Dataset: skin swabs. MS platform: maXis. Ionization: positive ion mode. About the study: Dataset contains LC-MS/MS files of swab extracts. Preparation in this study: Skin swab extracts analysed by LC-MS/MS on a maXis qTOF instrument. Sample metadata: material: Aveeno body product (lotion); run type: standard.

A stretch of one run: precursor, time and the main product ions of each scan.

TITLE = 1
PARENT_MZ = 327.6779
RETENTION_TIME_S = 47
m/z (Th) | I (%)
--- | ---
327.678 | 24
244.086 | 8
225.113 | 100
188.128 | 11

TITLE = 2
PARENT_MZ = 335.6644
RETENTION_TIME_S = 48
m/z (Th) | I (%)
--- | ---
333.140 | 9
317.125 | 15
283.069 | 9
261.054 | 10
260.062 | 13
242.054 | 21
233.105 | 8
230.048 | 27
212.037 | 16
207.141 | 8
206.140 | 100
202.049 | 10
188.128 | 26
170.118 | 14

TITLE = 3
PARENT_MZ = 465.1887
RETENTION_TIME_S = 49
m/z (Th) | I (%)
--- | ---
465.186 | 100
335.126 | 34
334.118 | 30
316.107 | 20
260.059 | 56
259.042 | 15
242.049 | 47
226.019 | 15
212.035 | 21
206.134 | 14
204.053 | 16
188.135 | 15
186.990 | 22
155.977 | 18

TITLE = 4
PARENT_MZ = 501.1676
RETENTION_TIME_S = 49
m/z (Th) | I (%)
--- | ---
467.187 | 8
466.182 | 13
465.189 | 100
464.199 | 10
335.132 | 9
301.088 | 9
298.036 | 26
297.035 | 14
296.038 | 62
260.057 | 28
242.051 | 13
228.127 | 9
212.036 | 31
188.128 | 38

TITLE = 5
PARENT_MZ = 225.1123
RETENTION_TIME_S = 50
m/z (Th) | I (%)
--- | ---
225.113 | 100
214.077 | 21
213.079 | 8
206.135 | 5
205.035 | 8
196.070 | 6
188.128 | 25
184.989 | 10
170.120 | 5
142.018 | 34

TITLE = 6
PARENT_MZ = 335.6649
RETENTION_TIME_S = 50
m/z (Th) | I (%)
--- | ---
288.104 | 4
278.074 | 8
260.057 | 20
242.051 | 7
230.045 | 14
213.042 | 10
212.035 | 15
206.140 | 100
190.990 | 6
182.030 | 8
170.118 | 7
156.011 | 5
143.021 | 6

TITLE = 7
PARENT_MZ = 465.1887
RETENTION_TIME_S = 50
m/z (Th) | I (%)
--- | ---
390.121 | 50
335.125 | 33
334.129 | 38
316.109 | 46
286.087 | 40
278.069 | 37
262.057 | 40
261.060 | 41
260.056 | 100
259.050 | 37
242.048 | 62
204.060 | 50
188.127 | 90
185.981 | 30

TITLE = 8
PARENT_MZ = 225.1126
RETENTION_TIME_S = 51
m/z (Th) | I (%)
--- | ---
225.114 | 100
216.107 | 16
214.070 | 10
206.141 | 19
205.033 | 22
204.085 | 12
188.130 | 41
171.120 | 11
170.113 | 20
160.833 | 11
159.874 | 4
142.018 | 19
132.059 | 4
114.021 | 13

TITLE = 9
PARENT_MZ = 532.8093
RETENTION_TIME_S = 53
m/z (Th) | I (%)
--- | ---
328.179 | 14
327.679 | 48
244.085 | 7
227.109 | 7
225.113 | 100
188.130 | 6

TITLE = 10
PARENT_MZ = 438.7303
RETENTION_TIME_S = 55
m/z (Th) | I (%)
--- | ---
335.125 | 10
260.057 | 20
242.048 | 9
230.048 | 8
212.038 | 4
207.143 | 11
206.139 | 100
188.128 | 10

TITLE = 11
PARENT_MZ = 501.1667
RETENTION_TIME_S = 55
m/z (Th) | I (%)
--- | ---
467.194 | 20
466.199 | 17
465.191 | 100
337.065 | 9
335.127 | 21
297.041 | 14
296.032 | 51
261.068 | 11
260.058 | 37
242.045 | 29
228.118 | 16
205.065 | 12
189.143 | 10
188.128 | 22

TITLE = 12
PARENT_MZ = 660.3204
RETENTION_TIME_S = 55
m/z (Th) | I (%)
--- | ---
457.192 | 18
456.185 | 36
455.185 | 100
454.190 | 9
453.201 | 8
419.167 | 14
380.113 | 9
352.124 | 9
335.101 | 8
325.123 | 19
323.129 | 18
268.066 | 17
251.060 | 9
250.057 | 18

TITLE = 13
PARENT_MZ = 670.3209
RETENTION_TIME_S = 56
m/z (Th) | I (%)
--- | ---
467.196 | 12
466.186 | 26
465.189 | 100
447.194 | 9
390.161 | 13
390.113 | 31
335.125 | 37
318.116 | 9
260.058 | 42
242.048 | 13
234.008 | 7
230.051 | 7
212.036 | 8
188.129 | 16

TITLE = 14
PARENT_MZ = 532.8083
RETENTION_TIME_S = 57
m/z (Th) | I (%)
--- | ---
328.678 | 10
328.180 | 23
327.678 | 60
244.086 | 11
226.114 | 6
225.112 | 100
214.076 | 5
188.128 | 11

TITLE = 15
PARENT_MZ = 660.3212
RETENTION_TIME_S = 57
m/z (Th) | I (%)
--- | ---
457.189 | 9
456.188 | 24
455.185 | 100
454.201 | 11
437.177 | 10
419.169 | 5
380.168 | 5
327.110 | 4
325.124 | 8
322.119 | 15
304.108 | 5
267.119 | 6
251.059 | 5
250.052 | 20

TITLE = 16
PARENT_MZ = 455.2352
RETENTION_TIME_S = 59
m/z (Th) | I (%)
--- | ---
436.228 | 24
435.279 | 8
435.230 | 100
334.122 | 9
325.116 | 13
322.111 | 13
307.114 | 7
305.163 | 18
268.055 | 7
220.052 | 12
219.093 | 14
206.138 | 23
197.951 | 6
192.079 | 7

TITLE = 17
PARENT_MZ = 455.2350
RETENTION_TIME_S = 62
m/z (Th) | I (%)
--- | ---
455.235 | 6
437.226 | 10
436.236 | 13
435.228 | 100
420.186 | 7
353.124 | 6
335.107 | 8
305.162 | 11
304.098 | 10
259.967 | 5
250.052 | 19
228.121 | 6
212.085 | 6
188.125 | 5

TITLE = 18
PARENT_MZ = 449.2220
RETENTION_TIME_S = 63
m/z (Th) | I (%)
--- | ---
367.994 | 12
251.056 | 14
244.095 | 100
194.092 | 5

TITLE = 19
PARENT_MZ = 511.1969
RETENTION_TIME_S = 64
m/z (Th) | I (%)
--- | ---
474.181 | 20
466.200 | 43
466.163 | 18
465.196 | 90
348.117 | 19
283.070 | 23
262.057 | 23
260.057 | 100
243.051 | 24
242.055 | 50
230.049 | 19
204.762 | 18
202.048 | 19
201.999 | 17

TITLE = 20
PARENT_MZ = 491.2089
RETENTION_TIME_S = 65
m/z (Th) | I (%)
--- | ---
457.120 | 14
451.163 | 5
449.220 | 14
352.141 | 16
351.143 | 14
290.085 | 13
288.891 | 7
287.065 | 13
286.084 | 75
269.146 | 19
257.187 | 17
228.119 | 100
183.896 | 5

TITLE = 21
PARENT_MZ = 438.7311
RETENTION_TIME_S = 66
m/z (Th) | I (%)
--- | ---
348.041 | 14
335.129 | 41
260.039 | 20
233.091 | 6
231.138 | 21
230.137 | 48
229.123 | 29
228.122 | 19
227.981 | 27
227.193 | 5
206.139 | 100
189.125 | 20
188.130 | 16

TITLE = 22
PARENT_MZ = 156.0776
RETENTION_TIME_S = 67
m/z (Th) | I (%)
--- | ---
156.082 | 100
140.992 | 13
113.962 | 17
77.524 | 28
75.494 | 9

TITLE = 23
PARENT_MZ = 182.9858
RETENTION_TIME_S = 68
m/z (Th) | I (%)
--- | ---
182.985 | 9
159.971 | 18
142.962 | 10
141.957 | 84
97.970 | 100

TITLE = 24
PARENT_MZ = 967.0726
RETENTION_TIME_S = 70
m/z (Th) | I (%)
--- | ---
923.022 | 33
922.010 | 100
789.990 | 7
677.965 | 6
565.969 | 11

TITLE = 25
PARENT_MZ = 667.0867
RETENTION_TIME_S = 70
m/z (Th) | I (%)
--- | ---
623.032 | 10
622.164 | 12
622.033 | 100
540.154 | 7
540.000 | 14
476.014 | 8
393.965 | 6
392.052 | 6
377.935 | 6
373.956 | 5
298.008 | 7
274.929 | 7
248.914 | 5
228.123 | 5

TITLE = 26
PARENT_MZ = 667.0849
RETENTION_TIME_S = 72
m/z (Th) | I (%)
--- | ---
623.039 | 25
622.178 | 8
622.030 | 100
621.918 | 9
558.004 | 9
540.001 | 14
493.993 | 8
477.984 | 11
457.978 | 7
348.942 | 8
331.956 | 9
248.904 | 8
188.131 | 8
170.122 | 12

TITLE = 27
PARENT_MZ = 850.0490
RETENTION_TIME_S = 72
m/z (Th) | I (%)
--- | ---
809.004 | 39
807.987 | 39
754.175 | 19
499.666 | 21
446.070 | 25
436.748 | 20
417.050 | 32
410.981 | 29
409.955 | 26
240.133 | 31
233.074 | 30
229.122 | 30
228.116 | 100
226.102 | 25

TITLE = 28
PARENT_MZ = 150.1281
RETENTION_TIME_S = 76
m/z (Th) | I (%)
--- | ---
150.131 | 82
132.000 | 46
119.086 | 100
113.058 | 39
88.016 | 21

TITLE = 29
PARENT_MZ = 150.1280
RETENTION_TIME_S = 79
m/z (Th) | I (%)
--- | ---
150.130 | 100
133.064 | 22
119.084 | 59
91.059 | 53

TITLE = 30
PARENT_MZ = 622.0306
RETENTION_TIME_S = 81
m/z (Th) | I (%)
--- | ---
622.028 | 100
559.040 | 3
558.025 | 10
540.005 | 4
506.687 | 3
476.062 | 4
456.985 | 3
455.994 | 4
395.959 | 4
351.952 | 3
310.015 | 3
270.925 | 3
245.937 | 4
242.134 | 3

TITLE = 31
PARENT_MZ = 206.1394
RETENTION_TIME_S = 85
m/z (Th) | I (%)
--- | ---
206.142 | 100
188.129 | 25
188.070 | 12
186.958 | 10
170.110 | 8
113.962 | 9
76.076 | 21

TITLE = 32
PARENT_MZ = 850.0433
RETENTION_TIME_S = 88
m/z (Th) | I (%)
--- | ---
850.041 | 57
809.013 | 16
808.006 | 100
771.985 | 15
747.798 | 8
654.719 | 12
566.918 | 15
523.959 | 11
445.879 | 11
392.013 | 22
377.836 | 12
271.129 | 13
228.123 | 47
175.990 | 13

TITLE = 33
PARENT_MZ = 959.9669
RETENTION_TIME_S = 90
m/z (Th) | I (%)
--- | ---
959.973 | 100
957.994 | 14
838.655 | 9
794.593 | 14
789.654 | 25
731.776 | 9
726.797 | 11
692.762 | 15
653.540 | 11
523.082 | 11
427.924 | 11
286.078 | 17
228.200 | 14
228.120 | 10

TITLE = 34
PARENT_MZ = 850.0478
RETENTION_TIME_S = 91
m/z (Th) | I (%)
--- | ---
809.003 | 34
807.997 | 100
756.886 | 20
739.943 | 11
732.927 | 11
591.615 | 12
505.968 | 18
450.135 | 20
397.827 | 18
391.926 | 16
370.890 | 20
228.117 | 19
172.080 | 6

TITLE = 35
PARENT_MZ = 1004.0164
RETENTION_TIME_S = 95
m/z (Th) | I (%)
--- | ---
969.011 | 12
947.130 | 6
945.992 | 11
944.970 | 10
943.997 | 100
914.920 | 13
897.800 | 10
878.610 | 9
808.658 | 20
788.926 | 14
668.018 | 6
667.760 | 9
438.835 | 18
378.828 | 12

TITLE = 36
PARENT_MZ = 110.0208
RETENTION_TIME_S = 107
m/z (Th) | I (%)
--- | ---
98.584 | 10
98.513 | 66
89.507 | 100
81.938 | 26

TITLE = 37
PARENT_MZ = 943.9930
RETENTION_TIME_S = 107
m/z (Th) | I (%)
--- | ---
943.988 | 100
871.050 | 23
787.031 | 11
769.764 | 13
710.523 | 14
584.525 | 15
479.574 | 5
356.258 | 5
355.873 | 5

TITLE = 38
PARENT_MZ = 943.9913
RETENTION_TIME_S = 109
m/z (Th) | I (%)
--- | ---
943.989 | 100
915.699 | 4
802.711 | 8
778.015 | 8
765.639 | 12
762.938 | 16
760.781 | 6
660.182 | 2
640.618 | 12
587.814 | 3
353.834 | 5
316.095 | 11

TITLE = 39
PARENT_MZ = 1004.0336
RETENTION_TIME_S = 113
m/z (Th) | I (%)
--- | ---
1001.939 | 14
966.644 | 7
944.953 | 10
943.992 | 100
852.872 | 9
849.230 | 13
594.155 | 13
525.836 | 12
353.995 | 14
256.110 | 11
242.141 | 4
229.110 | 5
228.121 | 16
140.069 | 20

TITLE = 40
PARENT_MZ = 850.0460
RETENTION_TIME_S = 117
m/z (Th) | I (%)
--- | ---
846.489 | 9
807.999 | 100
793.798 | 13
704.640 | 23
668.951 | 8
655.985 | 9
621.961 | 7
523.953 | 8
522.782 | 14
500.991 | 13
471.962 | 7
376.875 | 11
359.941 | 12
228.137 | 9

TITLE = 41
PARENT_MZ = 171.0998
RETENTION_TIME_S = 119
m/z (Th) | I (%)
--- | ---
171.102 | 100
149.948 | 11
110.104 | 19

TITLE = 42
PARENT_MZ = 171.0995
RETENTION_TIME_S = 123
m/z (Th) | I (%)
--- | ---
171.098 | 100
148.676 | 4
143.991 | 4
134.986 | 23
122.174 | 4

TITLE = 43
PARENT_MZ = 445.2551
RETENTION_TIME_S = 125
m/z (Th) | I (%)
--- | ---
387.232 | 14
357.776 | 4
349.966 | 16
346.150 | 20
338.091 | 12
332.052 | 15
318.024 | 15
290.907 | 10
269.328 | 13
241.125 | 11
240.124 | 41
230.842 | 4
228.121 | 100

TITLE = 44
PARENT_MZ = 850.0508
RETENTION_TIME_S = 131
m/z (Th) | I (%)
--- | ---
808.976 | 18
808.000 | 100
807.901 | 25
807.536 | 12
752.057 | 13
711.678 | 31
686.511 | 33
644.972 | 14
581.880 | 15
570.624 | 16
542.807 | 15
431.963 | 24
226.102 | 22
183.122 | 33

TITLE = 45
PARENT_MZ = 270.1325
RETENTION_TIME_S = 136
m/z (Th) | I (%)
--- | ---
270.136 | 100
265.030 | 10
210.109 | 10
201.099 | 9
97.100 | 14

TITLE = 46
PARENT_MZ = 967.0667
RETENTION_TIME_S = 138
m/z (Th) | I (%)
--- | ---
923.014 | 22
922.010 | 100
789.990 | 13

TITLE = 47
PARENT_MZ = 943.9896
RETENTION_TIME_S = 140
m/z (Th) | I (%)
--- | ---
943.998 | 100
869.889 | 80
849.296 | 54
786.174 | 83
485.294 | 66
449.344 | 71
401.221 | 59
314.117 | 54
309.186 | 56
281.150 | 66
226.104 | 82
213.124 | 80
165.091 | 78
130.153 | 68

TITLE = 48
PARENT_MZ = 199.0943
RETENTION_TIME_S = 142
m/z (Th) | I (%)
--- | ---
199.092 | 100
154.183 | 5
128.950 | 9
116.975 | 5

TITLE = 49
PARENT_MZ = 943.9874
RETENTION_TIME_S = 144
m/z (Th) | I (%)
--- | ---
940.809 | 71
917.810 | 88
808.617 | 39
766.328 | 58
709.843 | 48
684.914 | 46
636.732 | 68
631.802 | 54
500.682 | 48
476.957 | 47
357.206 | 100
289.097 | 51
228.115 | 56
145.085 | 50

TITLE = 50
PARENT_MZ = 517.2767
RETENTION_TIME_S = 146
m/z (Th) | I (%)
--- | ---
515.183 | 7
514.228 | 10
447.910 | 5
422.058 | 5
407.059 | 5
404.829 | 5
271.138 | 10
270.129 | 100
268.128 | 8
230.892 | 8
212.043 | 12
184.023 | 8
183.041 | 8
133.087 | 10

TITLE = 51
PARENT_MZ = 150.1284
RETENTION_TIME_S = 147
m/z (Th) | I (%)
--- | ---
150.130 | 100
119.084 | 23
102.022 | 4
91.055 | 18

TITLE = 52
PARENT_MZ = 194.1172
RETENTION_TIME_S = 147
m/z (Th) | I (%)
--- | ---
154.967 | 44
135.045 | 100
131.156 | 11

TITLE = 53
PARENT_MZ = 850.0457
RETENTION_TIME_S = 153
m/z (Th) | I (%)
--- | ---
850.048 | 62
810.716 | 24
809.006 | 21
808.007 | 100
807.799 | 23
715.809 | 22
675.971 | 23
635.964 | 21
504.761 | 30
471.967 | 23
407.027 | 36
378.892 | 25
252.803 | 24
228.127 | 69

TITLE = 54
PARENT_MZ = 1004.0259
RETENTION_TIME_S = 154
m/z (Th) | I (%)
--- | ---
954.877 | 17
943.986 | 100
871.973 | 20
843.791 | 15
828.758 | 18
628.041 | 15
622.025 | 21
610.372 | 17
565.922 | 14
555.900 | 19
518.875 | 15
495.892 | 18
324.953 | 24
228.116 | 20

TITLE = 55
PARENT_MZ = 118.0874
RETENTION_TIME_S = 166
m/z (Th) | I (%)
--- | ---
118.087 | 100
92.052 | 13

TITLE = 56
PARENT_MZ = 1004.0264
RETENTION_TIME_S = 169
m/z (Th) | I (%)
--- | ---
978.357 | 17
946.013 | 11
944.969 | 13
943.999 | 100
861.517 | 13
810.893 | 16
770.768 | 17
768.018 | 16
737.726 | 12
693.798 | 10
650.833 | 11
440.899 | 16
391.173 | 19
267.145 | 10

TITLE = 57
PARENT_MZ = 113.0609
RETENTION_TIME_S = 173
m/z (Th) | I (%)
--- | ---
113.061 | 53
95.051 | 100

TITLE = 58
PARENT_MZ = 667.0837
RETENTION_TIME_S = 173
m/z (Th) | I (%)
--- | ---
624.043 | 7
623.035 | 15
622.030 | 100
621.958 | 7
598.178 | 8
582.853 | 12
495.996 | 7
479.086 | 7
476.004 | 10
278.916 | 10
254.945 | 7
234.015 | 8
228.125 | 11
158.086 | 7

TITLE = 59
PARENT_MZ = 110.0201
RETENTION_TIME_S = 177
m/z (Th) | I (%)
--- | ---
110.020 | 20
99.014 | 100
98.953 | 23
77.956 | 11

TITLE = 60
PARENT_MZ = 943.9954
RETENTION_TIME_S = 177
m/z (Th) | I (%)
--- | ---
943.997 | 100
910.531 | 17
909.943 | 11
740.846 | 16
684.048 | 14
611.023 | 9
556.013 | 14
533.843 | 15
513.054 | 15
462.241 | 19
397.214 | 10
282.984 | 24
228.114 | 18
226.107 | 27

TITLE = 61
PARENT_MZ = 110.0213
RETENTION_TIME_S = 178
m/z (Th) | I (%)
--- | ---
110.021 | 100
100.958 | 27
99.014 | 50
98.513 | 90
89.593 | 7
89.565 | 9
89.509 | 9

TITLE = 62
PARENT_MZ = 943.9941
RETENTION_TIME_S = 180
m/z (Th) | I (%)
--- | ---
943.998 | 100
903.336 | 19
860.643 | 12
814.649 | 13
778.182 | 17
777.471 | 14
743.563 | 19
706.934 | 16
525.002 | 16
474.879 | 15
473.161 | 17
461.034 | 16
301.100 | 22
206.145 | 22

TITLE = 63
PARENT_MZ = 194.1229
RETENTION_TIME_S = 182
m/z (Th) | I (%)
--- | ---
194.118 | 100

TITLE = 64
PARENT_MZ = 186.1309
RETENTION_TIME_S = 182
m/z (Th) | I (%)
--- | ---
186.130 | 100
166.985 | 17
164.899 | 11
163.149 | 23
163.118 | 48
161.946 | 28
146.103 | 26
143.969 | 22
141.051 | 21
127.094 | 27
79.021 | 13

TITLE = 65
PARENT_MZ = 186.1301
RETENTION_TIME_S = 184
m/z (Th) | I (%)
--- | ---
186.130 | 72
181.947 | 23
168.120 | 20
145.102 | 100
143.970 | 6
142.982 | 7
127.121 | 32
127.094 | 36

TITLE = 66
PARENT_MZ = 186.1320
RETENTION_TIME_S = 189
m/z (Th) | I (%)
--- | ---
180.023 | 36
163.115 | 100
159.190 | 7
146.962 | 27
146.104 | 9
145.108 | 33
142.087 | 67
127.095 | 21
125.959 | 13
87.107 | 39

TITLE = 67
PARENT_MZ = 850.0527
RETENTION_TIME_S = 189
m/z (Th) | I (%)
--- | ---
850.049 | 16
809.002 | 15
807.996 | 100
664.531 | 30
655.973 | 22
643.771 | 19
604.102 | 18
563.964 | 15
540.836 | 24
463.810 | 16
369.702 | 29
324.172 | 17
229.215 | 17
228.126 | 29

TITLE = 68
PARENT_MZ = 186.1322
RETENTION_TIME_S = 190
m/z (Th) | I (%)
--- | ---
186.130 | 66
168.971 | 19
164.111 | 14
163.815 | 11
163.116 | 100
157.984 | 16
146.141 | 13
146.100 | 16
145.101 | 15
143.994 | 12
128.940 | 11
128.097 | 17
101.937 | 18
99.062 | 8

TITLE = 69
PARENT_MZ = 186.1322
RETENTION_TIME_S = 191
m/z (Th) | I (%)
--- | ---
181.123 | 25
169.909 | 17
165.114 | 29
163.128 | 41
161.968 | 26
145.955 | 60
145.102 | 100
128.953 | 41
127.971 | 27
124.957 | 22
117.977 | 25
114.956 | 36
97.969 | 27
84.041 | 31

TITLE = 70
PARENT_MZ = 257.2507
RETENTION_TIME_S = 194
m/z (Th) | I (%)
--- | ---
257.248 | 100
241.000 | 21
238.230 | 12
195.205 | 20
185.076 | 23
156.917 | 15
133.044 | 5
103.072 | 23

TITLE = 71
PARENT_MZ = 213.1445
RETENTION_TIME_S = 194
m/z (Th) | I (%)
--- | ---
167.010 | 100

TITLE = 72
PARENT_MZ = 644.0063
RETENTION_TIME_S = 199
m/z (Th) | I (%)
--- | ---
623.274 | 67
600.848 | 89
586.901 | 85
568.806 | 100
554.934 | 98
548.781 | 73
523.038 | 73
384.787 | 67
381.011 | 89
380.882 | 69
349.002 | 80
299.168 | 66
196.958 | 85
147.076 | 100

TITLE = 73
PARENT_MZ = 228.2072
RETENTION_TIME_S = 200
m/z (Th) | I (%)
--- | ---
200.139 | 27
189.978 | 18
183.151 | 100
183.131 | 16
175.106 | 22
156.135 | 20
101.039 | 25

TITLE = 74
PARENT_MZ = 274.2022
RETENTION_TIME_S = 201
m/z (Th) | I (%)
--- | ---
233.940 | 24
229.046 | 28
206.144 | 100
188.123 | 18

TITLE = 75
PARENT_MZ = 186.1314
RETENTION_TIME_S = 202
m/z (Th) | I (%)
--- | ---
186.134 | 100
165.108 | 22
163.150 | 17
163.116 | 93
145.927 | 20
145.105 | 69
141.990 | 27
127.096 | 42
125.913 | 10
105.071 | 29
103.058 | 8
76.026 | 20

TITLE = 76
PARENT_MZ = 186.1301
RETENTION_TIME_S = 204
m/z (Th) | I (%)
--- | ---
186.132 | 96
181.124 | 18
168.096 | 22
164.116 | 17
163.116 | 78
151.879 | 4
145.106 | 100
143.996 | 13
127.097 | 21
127.022 | 14
116.060 | 18
113.986 | 14
99.061 | 10

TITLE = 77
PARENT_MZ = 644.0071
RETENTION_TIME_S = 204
m/z (Th) | I (%)
--- | ---
641.350 | 11
630.691 | 10
545.209 | 9
512.997 | 19
494.057 | 15
399.977 | 13
357.257 | 9
349.083 | 15
335.029 | 12
334.059 | 22
333.060 | 100
273.149 | 17
238.852 | 10
161.013 | 15

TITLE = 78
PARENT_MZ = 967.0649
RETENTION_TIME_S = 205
m/z (Th) | I (%)
--- | ---
923.018 | 11
922.949 | 5
922.009 | 100
876.331 | 5
790.002 | 11
572.250 | 5
453.978 | 5
428.994 | 5
409.949 | 5
355.013 | 5
333.062 | 9
253.917 | 5
229.914 | 5
228.118 | 5

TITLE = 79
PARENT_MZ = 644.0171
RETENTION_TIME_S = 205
m/z (Th) | I (%)
--- | ---
588.932 | 8
580.987 | 6
568.883 | 6
535.854 | 7
497.022 | 6
408.057 | 8
391.960 | 7
355.046 | 11
334.064 | 17
333.059 | 100
332.788 | 6
304.899 | 8
228.127 | 5
226.106 | 10

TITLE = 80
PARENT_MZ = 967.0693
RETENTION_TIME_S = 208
m/z (Th) | I (%)
--- | ---
923.020 | 14
922.935 | 7
922.011 | 100
789.942 | 7
677.972 | 14
670.763 | 9
540.893 | 12
454.230 | 7
453.876 | 8
407.014 | 7
391.017 | 7
335.071 | 11
333.067 | 20
333.038 | 9

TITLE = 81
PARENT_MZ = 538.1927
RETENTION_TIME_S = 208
m/z (Th) | I (%)
--- | ---
536.310 | 7
527.295 | 8
465.004 | 6
453.158 | 7
355.044 | 10
344.061 | 8
335.023 | 7
334.074 | 20
333.061 | 100
240.930 | 6
229.124 | 6
228.126 | 37
223.069 | 7
221.140 | 8

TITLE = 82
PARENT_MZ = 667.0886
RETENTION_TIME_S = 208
m/z (Th) | I (%)
--- | ---
664.258 | 48
623.043 | 47
622.031 | 100
478.980 | 19
462.924 | 19
454.065 | 22
427.986 | 22
408.947 | 19
381.029 | 18
359.991 | 39
351.949 | 23
334.932 | 19
333.062 | 62
212.114 | 38

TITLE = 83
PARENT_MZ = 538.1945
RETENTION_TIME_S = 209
m/z (Th) | I (%)
--- | ---
536.273 | 11
535.807 | 9
472.027 | 10
355.059 | 10
349.023 | 9
335.062 | 8
334.070 | 18
333.062 | 100
284.143 | 8
229.137 | 11
228.117 | 21
221.138 | 11
218.862 | 9
115.038 | 12

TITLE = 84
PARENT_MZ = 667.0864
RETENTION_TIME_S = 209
m/z (Th) | I (%)
--- | ---
623.030 | 11
622.038 | 100
574.112 | 10
558.013 | 17
459.937 | 10
438.078 | 12
393.968 | 17
385.046 | 10
359.044 | 13
333.063 | 14
311.055 | 13
254.805 | 17
228.125 | 12
213.071 | 12

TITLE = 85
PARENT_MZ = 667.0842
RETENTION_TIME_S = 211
m/z (Th) | I (%)
--- | ---
623.024 | 22
622.031 | 100
584.259 | 10
540.008 | 18
455.983 | 12
453.929 | 10
396.946 | 10
371.967 | 11
369.139 | 10
351.958 | 11
295.946 | 10
245.095 | 15
228.124 | 28
206.140 | 15

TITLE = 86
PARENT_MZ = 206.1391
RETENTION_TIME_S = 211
m/z (Th) | I (%)
--- | ---
206.136 | 100
170.174 | 12
152.001 | 6
103.073 | 7
76.074 | 7

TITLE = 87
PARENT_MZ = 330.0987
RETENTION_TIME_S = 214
m/z (Th) | I (%)
--- | ---
288.094 | 27
285.918 | 17
229.190 | 22
177.082 | 35
177.056 | 100
107.083 | 26

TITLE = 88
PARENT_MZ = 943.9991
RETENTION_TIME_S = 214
m/z (Th) | I (%)
--- | ---
944.000 | 100
942.005 | 12
941.044 | 13
926.057 | 35
903.773 | 14
882.800 | 14
877.952 | 14
864.827 | 15
770.408 | 14
734.148 | 12
493.144 | 17
281.167 | 17
222.117 | 17
187.153 | 19

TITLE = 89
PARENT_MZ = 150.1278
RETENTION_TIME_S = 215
m/z (Th) | I (%)
--- | ---
150.129 | 100
150.015 | 21

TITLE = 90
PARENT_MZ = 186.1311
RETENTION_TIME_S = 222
m/z (Th) | I (%)
--- | ---
186.131 | 100
164.124 | 8
163.115 | 91
158.120 | 7
145.103 | 57
143.996 | 7
142.086 | 10
128.099 | 11
127.102 | 8
118.071 | 7
116.061 | 6
107.051 | 9
99.064 | 6
86.966 | 7

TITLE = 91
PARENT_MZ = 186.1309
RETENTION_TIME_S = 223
m/z (Th) | I (%)
--- | ---
186.131 | 100
169.124 | 6
164.116 | 7
163.120 | 20
146.103 | 7
145.958 | 6
145.930 | 6
145.105 | 28
128.099 | 10
127.093 | 22
117.972 | 9
115.057 | 7
110.078 | 2
